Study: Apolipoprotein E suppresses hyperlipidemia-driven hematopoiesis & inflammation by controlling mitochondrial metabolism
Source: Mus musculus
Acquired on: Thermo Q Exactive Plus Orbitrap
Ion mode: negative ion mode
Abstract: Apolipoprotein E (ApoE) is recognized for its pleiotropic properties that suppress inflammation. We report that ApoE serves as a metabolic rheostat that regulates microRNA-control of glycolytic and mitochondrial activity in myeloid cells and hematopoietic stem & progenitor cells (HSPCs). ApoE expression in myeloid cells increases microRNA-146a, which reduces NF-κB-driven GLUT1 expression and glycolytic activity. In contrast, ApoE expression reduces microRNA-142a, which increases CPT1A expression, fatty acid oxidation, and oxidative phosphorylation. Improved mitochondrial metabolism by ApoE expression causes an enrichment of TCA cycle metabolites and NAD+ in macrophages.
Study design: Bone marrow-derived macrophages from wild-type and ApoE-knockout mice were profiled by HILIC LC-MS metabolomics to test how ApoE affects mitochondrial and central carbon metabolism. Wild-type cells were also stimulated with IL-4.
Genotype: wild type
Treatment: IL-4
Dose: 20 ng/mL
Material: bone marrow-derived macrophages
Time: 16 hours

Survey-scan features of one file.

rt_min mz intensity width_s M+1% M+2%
4.26 208.5549 1.1e5 13 - -
4.26 122.0249 1.1e5 46 - -
4.26 417.8736 9.8e4 47 - -
4.26 153.0924 9.3e4 24 - -
4.26 160.0618 7.5e4 25 - -
4.29 240.9025 1.3e6 41 - -
4.29 248.8940 8.6e5 39 - -
4.29 199.9021 8.4e5 27 - -
4.29 61.9699 7.8e5 15 - -
4.29 62.0013 5.5e5 12 - -
4.29 61.9828 3.8e5 12 - -
4.29 209.9155 3.0e5 25 - -
4.29 200.9099 1.8e5 34 - -
4.29 201.8997 1.4e5 17 - -
4.29 163.9181 1.3e5 36 - -
4.29 212.2687 1.2e5 25 - -
4.29 89.0441 9.8e4 22 - -
4.29 211.3648 9.3e4 8 - -
4.29 635.7529 8.0e4 15 - -
4.32 209.6340 7.9e5 18 42 -
4.32 164.9383 3.0e5 46 - -
4.32 159.8871 2.0e5 42 - -
4.32 243.5043 1.9e5 22 - -
4.32 188.9045 1.4e5 10 - -
4.32 211.6256 1.0e5 18 - -
4.32 131.0352 1.0e5 35 - -
4.32 212.9087 9.4e4 13 - -
4.32 95.0252 7.1e4 10 - -
4.34 201.0773 1.0e6 29 - -
4.34 62.9853 6.4e5 41 - -
4.34 250.8921 4.7e5 27 - -
4.34 449.8215 2.6e5 47 - -
4.34 251.8903 1.8e5 20 - -
4.34 130.9924 1.7e5 37 - -
4.34 224.8715 1.3e5 34 - -
4.34 147.9633 1.2e5 34 - -
4.37 61.9374 1.0e6 17 - -
4.37 209.6308 6.2e5 8 53 -
4.37 198.9143 4.3e5 30 - -
4.37 242.9204 4.1e5 30 - -
4.37 207.0665 3.3e5 25 - -
4.37 61.9826 3.1e5 12 - -
4.37 91.0303 2.7e5 7 - -
4.37 433.8476 2.3e5 49 - -
4.37 209.8700 2.0e5 12 - -
4.37 243.5010 1.3e5 10 - -
4.37 129.0389 1.1e5 169 - -
4.37 146.9724 1.0e5 36 - -
4.37 114.9204 6.7e4 17 - -
4.40 210.2655 9.3e5 17 12 -
4.40 247.9179 2.0e5 47 - -
4.40 244.2951 1.9e5 19 - -
4.40 157.9765 9.2e4 41 - -
4.43 159.9194 4.1e5 44 - -
4.43 212.8350 2.6e5 47 - -
4.43 148.9704 2.4e5 46 - -
4.43 106.9185 1.4e5 37 - -
4.43 550.7722 1.3e5 53 - -
4.43 243.9200 9.6e4 13 - -
4.43 164.9642 8.9e4 19 - -
4.43 211.1343 7.9e4 97 - -
4.43 61.9772 6.3e4 17 - -
4.43 143.0214 5.9e4 12 - -
4.46 179.0385 7.4e5 20 - -
4.46 61.9700 7.3e5 10 - -
4.46 61.9755 5.3e5 15 - -
4.46 62.9926 2.0e5 41 - -
4.46 150.9213 1.5e5 36 - -
4.46 117.0753 1.3e5 181 - -
4.46 61.8884 9.8e4 19 - -
4.46 237.9507 7.8e4 19 - -
4.46 225.1131 6.4e4 15 - -
4.48 209.8367 3.2e5 13 - -
4.48 348.8698 2.7e5 49 - -
4.48 61.9942 2.6e5 7 - -
4.51 62.0015 6.2e5 15 - -
4.51 225.9996 5.3e5 8 - -
4.51 181.0147 3.7e5 10 - -
4.51 61.9938 2.8e5 20 - -
4.51 112.9226 1.5e5 97 - -
4.54 162.9141 8.8e5 42 - -
4.54 62.2160 2.6e5 15 - -
4.54 208.5403 2.5e5 12 - -
4.54 211.3729 2.5e5 12 - -
4.54 250.0573 2.0e5 47 - -
4.54 82.0302 1.3e5 102 - -
4.54 243.7582 9.6e4 17 - -
4.54 200.0236 7.7e4 49 - -
4.54 181.0260 6.8e4 10 - -
4.54 61.0204 6.7e4 29 - -
4.57 62.0070 6.1e5 27 - -
4.57 209.9408 4.7e5 8 - -
4.57 61.7617 2.5e5 14 - -
4.57 62.2163 2.5e5 12 - -
4.57 465.7953 1.0e5 44 - -
4.57 116.9210 6.9e4 17 - -
4.57 273.0985 6.1e4 22 - -
4.60 114.9364 3.8e5 21 - -
4.63 61.9377 8.0e5 8 - -
4.63 245.9037 5.1e5 10 - -
4.63 115.9209 5.1e5 44 - -
4.63 62.0014 4.7e5 15 - -
4.63 175.0615 2.8e5 29 - -
4.63 283.1190 1.1e5 24 - -
4.63 221.0042 1.1e5 14 - -
4.63 147.9468 8.9e4 51 - -
4.63 255.0873 5.6e4 10 - -
4.63 262.0933 5.0e4 12 - -
4.65 62.0016 4.2e5 14 - -
4.65 91.0303 3.2e5 17 - -
4.65 163.9123 2.3e5 42 - -
4.65 243.7963 7.7e4 24 - -
4.65 244.0044 6.4e4 15 - -
4.65 189.0406 5.4e4 12 - -
4.68 219.0067 3.8e5 12 - -
4.68 332.8958 2.0e5 53 - -
4.68 120.0317 7.9e4 94 - -
4.68 95.0252 7.7e4 131 - -
4.68 119.0388 7.5e4 133 - -
4.68 305.0300 6.5e4 41 - -
4.68 343.1405 5.6e4 49 - -
4.71 61.9697 4.8e5 12 - -
4.71 245.9030 4.6e5 19 - -
4.71 134.8969 2.9e5 20 - -
4.71 235.9538 2.8e5 37 - -
4.71 61.9907 2.8e5 19 - -
4.71 304.0791 2.1e5 41 - -
4.71 223.8726 1.3e5 51 - -
4.71 244.9104 1.1e5 7 - -
4.71 167.8779 8.3e4 39 - -
4.71 139.1131 7.1e4 29 - -
4.71 118.0300 6.9e4 51 - -
4.71 172.0983 5.7e4 15 - -
4.71 161.9637 5.3e4 21 - -
4.71 316.9217 5.0e4 21 - -
4.74 125.9003 5.2e5 31 - -
4.74 221.8748 1.8e5 19 - -
4.74 165.0197 1.7e5 44 - -
4.74 257.1033 1.2e5 17 - -
4.74 244.0426 8.0e4 10 - -
4.74 340.0712 7.8e4 22 - -
4.74 174.0856 7.5e4 41 - -
4.74 200.1376 5.3e4 17 - -
4.77 61.9378 4.2e5 10 - -
4.77 61.9951 1.2e5 20 - -
4.77 130.0414 5.0e4 21 - -
4.80 226.0110 1.2e5 24 - -
4.80 304.1043 9.7e4 31 - -
4.80 109.0409 7.4e4 116 - -
4.80 298.0605 7.0e4 46 - -
4.83 306.0236 3.5e5 51 - -
4.83 219.8755 1.3e5 14 - -
4.83 134.8893 1.3e5 14 - -
4.83 134.8997 1.1e5 12 - -
4.83 354.0532 1.0e5 24 - -
4.83 114.0198 1.0e5 70 - -
4.83 354.0869 9.5e4 63 - -
4.83 119.0306 8.6e4 24 - -
4.83 135.9453 6.0e4 43 - -
4.83 227.7940 5.8e4 22 - -
4.85 217.8786 3.9e5 15 - -
4.85 171.8856 9.6e4 32 - -
4.85 197.8083 6.3e4 7 - -
4.85 120.0569 5.7e4 43 - -
4.85 134.8360 5.0e4 14 - -
4.88 132.9004 8.9e5 29 - -
4.88 138.8903 1.8e5 24 - -
4.88 105.9605 6.4e4 17 - -
4.91 304.0266 8.4e5 53 - -
4.91 153.8689 1.4e5 14 - -
4.91 134.8897 1.3e5 20 - -
4.91 127.1130 1.2e5 44 - -
4.91 196.8536 1.0e5 12 - -
4.91 194.8559 9.4e4 10 - -
4.91 137.9182 9.2e4 17 - -
4.91 155.8659 8.4e4 15 - -
4.91 155.0352 6.3e4 17 - -
4.91 134.9536 5.9e4 22 - -
4.91 332.1358 5.5e4 20 - -
4.94 91.0304 3.6e5 20 - -
4.94 169.8343 3.2e5 22 - -
4.94 268.0497 2.3e5 36 - -
4.94 149.9948 1.9e5 116 - -
4.94 216.8808 1.7e5 14 - -
4.94 171.8319 1.7e5 22 - -
4.94 218.8764 1.0e5 12 - -
4.94 190.8596 8.4e4 10 - -
4.94 141.0228 8.4e4 12 - -
4.94 287.2232 6.5e4 36 - -
4.94 135.0581 6.4e4 29 - -
4.94 192.8565 6.0e4 8 - -
4.94 132.0570 5.5e4 34 - -
4.94 224.8039 5.5e4 22 - -
4.94 278.0009 5.1e4 19 - -
4.97 135.9211 2.2e5 20 - -
4.97 251.0525 1.5e5 34 - -
4.97 202.1533 9.9e4 32 - -
4.97 79.0305 6.3e4 68 - -
4.97 61.0204 6.2e4 32 - -
4.97 118.8995 5.1e4 29 - -
4.97 446.1910 4.7e4 10 - -
5.00 116.0799 8.7e4 43 - -
5.00 271.1917 7.9e4 89 - -
5.00 209.1186 7.7e4 46 - -
5.00 171.1104 5.5e4 17 - -
5.03 132.8681 7.5e5 26 - -
5.03 134.8653 4.7e5 26 - -
5.03 167.8371 2.6e5 19 - -
5.03 141.0227 8.6e4 17 - -
5.03 160.0618 7.0e4 66 - -
5.03 99.0452 5.6e4 48 - -
5.03 173.8292 5.0e4 10 - -
5.05 119.9472 3.7e5 31 - -
5.05 188.0568 8.0e4 46 - -
5.05 139.0516 5.8e4 24 - -
5.08 121.9442 1.5e5 29 - -
5.08 173.1079 5.3e4 29 - -
5.11 71.0140 6.7e5 34 - -
5.11 153.0924 6.6e4 49 - -
5.11 200.0932 5.1e4 29 - -
5.11 199.9816 4.9e4 14 - -
5.14 160.0699 2.4e5 87 - -
5.14 416.0229 2.3e5 116 - -
5.14 136.8634 1.9e5 27 - -
5.14 133.9920 6.8e4 29 - -
5.14 231.0626 5.2e4 12 - -
5.17 116.9287 1.0e6 61 - -
5.17 168.0669 9.5e5 20 9 -
5.17 242.1765 4.5e5 24 13 -
5.17 267.0720 1.1e5 51 - -
5.19 91.0304 3.8e5 97 - -
5.19 85.0048 1.5e5 131 - -
5.19 108.9020 1.1e5 53 - -
5.19 204.0436 1.0e5 19 - -
5.19 141.1916 9.7e4 43 - -
5.19 150.0563 7.6e4 15 - -
5.22 125.9003 3.0e5 19 - -
5.22 136.9914 2.0e5 109 - -
5.22 117.9289 1.1e5 60 - -
5.22 269.0799 1.0e5 31 - -
5.22 136.0487 9.4e4 43 - -
5.22 213.7842 9.2e4 39 - -
5.22 110.8991 7.8e4 63 - -
5.25 267.0909 5.5e5 121 - -
5.25 333.0921 5.2e5 26 21 -
5.25 160.1063 2.6e5 43 - -
5.25 266.0792 2.4e5 111 - -
5.25 180.8133 1.6e5 53 - -
5.25 141.0115 1.1e5 39 - -
5.25 225.1136 1.1e5 66 - -
5.25 377.1647 8.4e4 29 - -
5.25 304.0524 6.3e4 65 - -
5.25 283.1195 5.7e4 32 - -
5.25 242.0344 5.6e4 12 - -
5.25 138.0199 5.6e4 39 - -
5.25 225.0901 5.0e4 19 - -
5.28 111.0201 7.4e5 37 - -
5.28 192.0491 2.8e5 22 - -
5.28 255.1228 2.1e5 63 - -
5.28 253.1061 1.6e5 36 - -
5.28 205.0873 1.2e5 41 - -
5.28 267.7482 9.1e4 36 - -
5.28 155.1081 8.4e4 80 - -
5.28 224.0334 6.3e4 32 - -
5.28 97.0407 6.1e4 120 - -
5.28 269.7461 6.0e4 32 - -
5.31 237.0769 1.0e5 63 - -
5.31 99.0816 7.7e4 56 - -
5.31 273.2074 7.5e4 48 - -
5.31 171.0953 6.7e4 22 - -
5.31 413.1414 6.1e4 26 - -
5.31 247.9930 5.8e4 12 - -
5.34 178.8444 4.9e5 17 - -
5.34 180.8424 4.8e5 15 - -
5.34 243.1241 2.6e5 49 - -
5.34 166.0512 1.8e5 29 - -
5.34 257.1762 1.7e5 41 - -
5.34 141.0225 1.1e5 15 - -
5.34 277.0599 9.1e4 34 - -
5.34 418.0425 9.0e4 17 - -
5.34 121.1683 7.8e4 32 - -
5.34 249.9910 6.4e4 12 - -
5.34 179.8446 6.3e4 10 - -
5.34 241.0837 6.0e4 36 - -
5.34 215.7817 5.7e4 31 - -
5.34 301.2025 5.5e4 41 - -
5.34 181.8425 5.1e4 10 - -
5.34 287.1504 5.0e4 31 - -
5.37 135.0454 1.1e6 46 - -
5.37 303.0491 5.6e5 111 - -
5.37 163.8967 2.0e5 38 - -
5.37 221.0822 1.8e5 39 - -
5.37 194.9062 1.7e5 43 - -
5.37 269.1398 1.6e5 41 - -
5.37 323.0076 1.3e5 19 - -
5.37 268.7396 1.1e5 34 - -
5.37 142.0875 1.0e5 44 - -
5.37 137.0279 9.9e4 58 - -
5.37 257.7339 8.4e4 34 - -
5.37 186.0776 8.3e4 55 - -
5.37 309.1383 7.2e4 24 - -
5.37 171.1106 6.9e4 19 - -
5.37 162.9202 5.6e4 41 - -
5.37 351.1487 5.5e4 22 - -
5.37 314.7278 5.5e4 34 - -
5.37 268.0945 5.1e4 43 - -
5.37 365.1646 4.9e4 22 - -
5.39 129.0196 7.4e5 27 6 -
5.39 158.0906 4.5e5 49 - -
5.39 220.7671 1.4e5 31 - -
5.39 176.9051 1.2e5 43 - -
5.39 269.9808 1.1e5 22 - -
5.39 267.9829 1.1e5 22 - -
5.39 885.5583 1.0e5 9 - -
5.39 266.1612 9.6e4 68 - -
5.39 241.2176 8.7e4 121 - -
5.39 883.5424 6.9e4 9 - -
5.39 266.9876 6.3e4 22 - -
5.39 154.8496 5.8e4 24 - -
5.42 211.0979 3.8e5 75 - -
5.42 244.1637 1.2e5 43 - -
5.42 266.7409 1.0e5 34 - -
5.42 259.7317 7.6e4 26 - -
5.42 121.9998 6.7e4 73 - -
5.42 267.0794 5.0e4 48 - -
5.45 178.8156 3.8e5 51 - -
5.45 254.8823 2.9e5 43 - -
5.45 224.7632 2.3e5 31 - -
5.45 321.0098 1.3e5 17 - -
5.45 255.0644 5.0e4 36 - -
5.48 199.0979 8.0e5 58 - -
5.48 222.7651 3.4e5 32 - -
5.48 176.8176 2.7e5 46 - -
5.48 191.0717 1.9e5 37 - -
5.48 226.7612 6.7e4 29 - -
5.48 379.1804 5.9e4 63 - -
5.48 173.1124 5.3e4 31 - -
5.48 113.0973 5.0e4 14 - -
5.51 201.1136 5.4e5 109 - -
5.51 231.1240 3.4e5 91 12 -
5.51 245.1761 2.1e5 65 - -
5.51 169.0985 1.2e5 31 - -
5.51 121.0342 1.0e5 17 - -
5.51 269.1068 7.5e4 67 - -
5.51 207.1029 7.0e4 51 - -
5.51 268.9857 6.4e4 29 - -
5.54 554.3483 9.4e4 7 - -
5.54 182.8253 5.4e4 26 - -
5.56 228.1607 1.9e5 29 - -
5.56 138.8756 1.3e5 48 - -
5.56 140.8425 8.6e4 15 - -
5.56 175.1227 6.0e4 61 - -
5.56 195.9747 5.9e4 29 - -
5.56 332.8599 5.6e4 27 - -
5.59 500.2790 2.3e5 9 - -
5.59 174.9070 1.2e5 43 - -
5.59 307.1126 1.2e5 32 - -
5.59 239.0905 9.4e4 41 - -
5.59 121.0259 9.2e4 24 - -
5.59 200.1012 8.1e4 56 - -
5.62 252.8845 3.2e5 41 - -
5.62 163.0403 2.0e5 49 - -
5.62 308.9919 1.9e5 33 - -
5.62 324.9522 1.6e5 48 - -
5.62 327.0913 1.1e5 43 - -
5.62 217.0177 8.6e4 46 - -
5.62 259.0647 6.3e4 20 - -
5.62 156.9859 5.1e4 41 - -
5.65 194.0131 3.1e5 58 - -
5.65 203.0331 2.9e5 46 - -
5.65 141.0229 1.2e5 27 - -
5.65 121.0798 6.1e4 53 - -
5.65 178.9884 5.7e4 17 - -
5.68 209.0458 3.4e5 62 13 -
5.68 121.0340 1.2e5 14 - -
5.68 121.0251 1.2e5 48 - -
5.68 145.0447 1.1e5 22 - -
5.68 363.0681 1.0e5 41 - -
5.68 77.0399 9.8e4 46 - -
5.68 287.0890 5.0e4 21 - -
5.71 177.0560 6.8e5 49 11 -
5.71 133.0661 6.5e5 31 9 -
5.71 263.0444 1.5e5 34 - -
5.71 140.0720 7.4e4 63 - -
5.71 330.8621 4.9e4 17 - -
5.73 100.0041 8.6e5 60 - -
5.73 286.9783 1.8e5 43 - -
5.73 218.9520 1.4e5 46 - -
5.73 351.1124 6.7e4 104 - -
5.76 72.9933 1.0e6 56 - -
5.76 306.9941 2.1e5 34 - -
5.76 106.0411 1.4e5 89 - -
5.76 121.0346 1.1e5 19 - -
5.76 136.8778 1.1e5 50 - -
5.76 153.0230 7.6e4 55 - -
5.76 265.0413 6.1e4 27 - -
5.76 137.0358 5.5e4 24 - -
5.79 169.8499 4.3e5 51 - -
5.79 151.0403 2.2e5 63 - -
5.79 295.1226 8.8e4 43 - -
